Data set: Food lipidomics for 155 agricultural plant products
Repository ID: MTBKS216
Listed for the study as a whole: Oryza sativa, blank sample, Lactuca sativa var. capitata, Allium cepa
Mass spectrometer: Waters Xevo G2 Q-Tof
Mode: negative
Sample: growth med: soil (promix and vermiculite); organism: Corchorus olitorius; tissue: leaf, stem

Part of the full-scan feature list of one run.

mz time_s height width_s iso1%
127.050 738 2.0e2 2 -
699.485 738 2.1e2 2 -
142.882 738 3.3e2 2 -
952.520 738 1.8e2 1 -
130.040 738 2.9e2 2 -
938.541 738 2.3e2 3 -
672.466 739 6.3e2 7 -
195.811 739 5.0e2 8 -
123.053 739 3.5e2 1 -
159.975 739 3.0e2 4 -
134.035 739 2.4e2 4 -
136.053 739 2.4e2 4 -
673.487 740 2.1e2 2 -
144.881 740 5.1e2 6 -
694.459 741 3.4e2 5 -
158.978 741 5.2e2 2 -
320.712 741 3.5e2 3 -
696.466 741 3.5e2 2 -
758.456 741 3.2e2 3 -
195.809 741 5.8e2 3 -
199.804 741 4.7e2 2 -
243.902 741 2.2e2 2 -
322.714 742 7.2e2 2 -
734.470 742 4.5e2 2 -
756.453 742 2.7e2 1 -
101.935 742 2.0e2 1 -
197.805 742 7.1e2 4 -
231.933 742 2.9e2 2 -
123.056 742 3.5e2 2 -
221.844 742 2.5e2 2 -
182.838 742 2.2e2 3 -
150.070 742 1.8e2 2 -
696.457 743 3.4e2 2 -
937.529 743 2.8e2 2 -
674.482 743 2.1e2 3 -
732.447 743 2.4e2 2 -
693.455 743 7.6e2 5 26
124.050 743 2.4e2 3 -
106.043 743 3.6e2 3 -
144.877 744 2.7e2 3 -
255.825 744 1.9e2 2 -
134.033 744 2.2e2 2 -
696.469 744 3.5e2 6 -
115.917 744 3.0e2 1 -
110.039 744 2.2e2 2 -
134.037 744 2.1e2 2 -
759.467 744 2.0e2 3 -
485.280 745 2.5e2 3 -
138.022 745 2.2e2 2 -
672.468 745 3.4e2 2 -
130.043 745 2.4e2 2 -
691.435 745 2.3e2 4 -
120.053 745 2.1e2 3 -
734.444 746 2.1e2 2 -
107.026 746 1.9e2 4 -
146.965 746 4.5e2 6 -
754.416 746 2.3e2 2 -
121.038 746 2.3e2 3 -
697.481 746 5.6e2 4 -
673.483 746 3.0e2 5 -
320.715 747 2.8e2 5 -
219.839 747 2.4e2 3 -
937.522 747 2.5e2 3 -
694.462 748 3.4e2 5 -
127.051 748 2.4e2 1 -
697.468 748 3.7e2 2 -
322.718 748 3.4e2 2 -
951.524 748 1.9e2 2 -
195.809 748 5.0e2 1 -
127.051 749 4.1e2 1 -
142.880 749 2.6e2 2 -
144.875 749 2.5e2 3 -
134.033 749 2.5e2 2 -
693.457 749 4.9e2 1 -
182.834 749 4.5e2 1 -
670.453 749 4.3e2 5 -
492.110 749 2.2e2 2 -
756.442 750 5.4e2 2 -
243.899 750 2.7e2 1 -
693.447 750 6.9e2 3 -
754.428 750 2.8e2 3 -
221.844 751 2.5e2 2 -
255.819 752 2.8e2 3 -
124.049 752 1.9e2 3 -
322.715 752 4.4e2 9 -
696.472 752 3.2e2 4 -
195.812 753 5.5e2 1 -
732.446 753 4.5e2 4 -
121.039 753 3.2e2 2 -
142.884 753 2.5e2 3 -
180.837 753 6.2e2 2 -
693.459 753 4.6e2 2 -
106.041 753 3.5e2 2 -
320.717 753 3.6e2 2 -
197.810 754 3.0e2 1 -
696.459 754 3.2e2 2 -
672.480 754 5.7e2 2 -
692.432 755 5.3e2 2 -
694.453 755 2.3e2 2 -
320.710 755 2.2e2 2 -
123.054 755 2.7e2 3 -
124.053 756 2.7e2 1 -
693.449 756 7.3e2 4 -
695.473 756 7.2e2 3 65
144.882 757 5.2e2 5 -
299.203 757 3.5e2 9 -
146.962 757 5.0e2 2 -
197.804 757 3.4e2 2 -
138.020 757 2.6e2 2 -
142.883 757 2.6e2 4 -
187.944 758 2.2e2 2 -
146.966 758 7.2e2 7 -
673.488 758 3.9e2 4 -
120.060 758 2.9e2 1 -
130.041 758 2.7e2 2 -
673.475 758 3.4e2 2 -
769.439 758 2.0e2 4 -
734.458 759 2.6e2 6 -
219.847 760 3.1e2 1 -
195.810 760 2.7e2 6 -
162.892 760 2.5e2 2 -
107.023 760 2.1e2 2 -
255.818 760 2.0e2 4 -
324.716 760 3.0e2 3 -
697.483 761 6.0e2 13 -
699.496 761 3.7e2 9 -
318.723 761 2.4e2 4 -
106.040 761 3.7e2 1 -
670.456 762 6.9e2 5 -
137.037 762 2.3e2 4 -
320.720 762 4.6e2 4 -
698.489 762 3.0e2 2 -
673.484 762 4.3e2 2 -
231.929 762 2.8e2 2 -
322.719 763 4.8e2 4 -
756.446 763 2.5e2 3 -
257.817 763 2.3e2 3 -
127.051 763 2.5e2 2 -
299.209 763 2.4e2 2 -
737.448 763 2.3e2 1 -
769.449 763 2.6e2 1 -
110.037 763 2.4e2 2 -
219.845 763 6.6e2 13 -
672.478 763 5.9e2 4 -
187.942 763 5.1e2 2 -
142.882 764 2.9e2 2 -
430.627 764 1.8e2 4 -
320.715 764 2.9e2 2 -
123.055 764 5.3e2 2 -
138.022 764 1.9e2 2 -
672.466 765 6.1e2 3 -
136.053 765 3.5e2 2 -
842.592 765 2.7e2 2 -
697.488 765 7.2e2 3 -
107.024 765 2.3e2 4 -
137.008 765 2.0e2 4 -
150.066 765 2.0e2 2 -
144.879 765 3.6e2 4 -
197.809 765 3.0e2 2 -
324.718 766 2.4e2 4 -
148.052 766 3.0e2 2 -
243.898 766 4.5e2 5 -
255.820 767 4.8e2 2 -
134.034 768 3.0e2 1 -
261.893 768 5.0e2 2 -
320.716 768 3.7e2 5 -
187.860 768 3.6e2 3 -
146.966 768 5.0e2 2 -
160.842 768 2.2e2 4 -
183.016 768 2.0e2 2 -
670.459 769 5.8e2 3 -
221.843 769 4.5e2 3 -
245.901 769 1.9e2 2 -
697.494 769 4.4e2 3 -
694.446 769 4.2e2 2 -
216.882 769 3.6e2 1 -
182.840 769 2.3e2 3 -
257.822 769 2.5e2 3 -
124.054 769 2.1e2 2 -
255.826 770 3.7e2 3 -
322.718 770 4.1e2 3 -
670.450 771 5.7e2 4 -
243.901 771 3.8e2 4 -
160.842 771 2.2e2 2 -
136.051 771 2.0e2 2 -
691.439 771 4.0e2 1 -
158.973 771 3.0e2 3 -
182.836 772 2.3e2 3 -
322.715 772 5.7e2 6 -
121.039 772 2.0e2 6 -
122.035 772 2.0e2 2 -
100.931 773 6.9e2 3 -
673.478 773 5.0e2 3 -
221.846 773 3.4e2 4 -
299.206 773 2.3e2 2 -
263.891 774 2.1e2 3 -
139.050 774 2.4e2 1 -
322.721 774 2.8e2 2 -
672.468 775 5.3e2 1 -
221.843 775 4.0e2 2 -
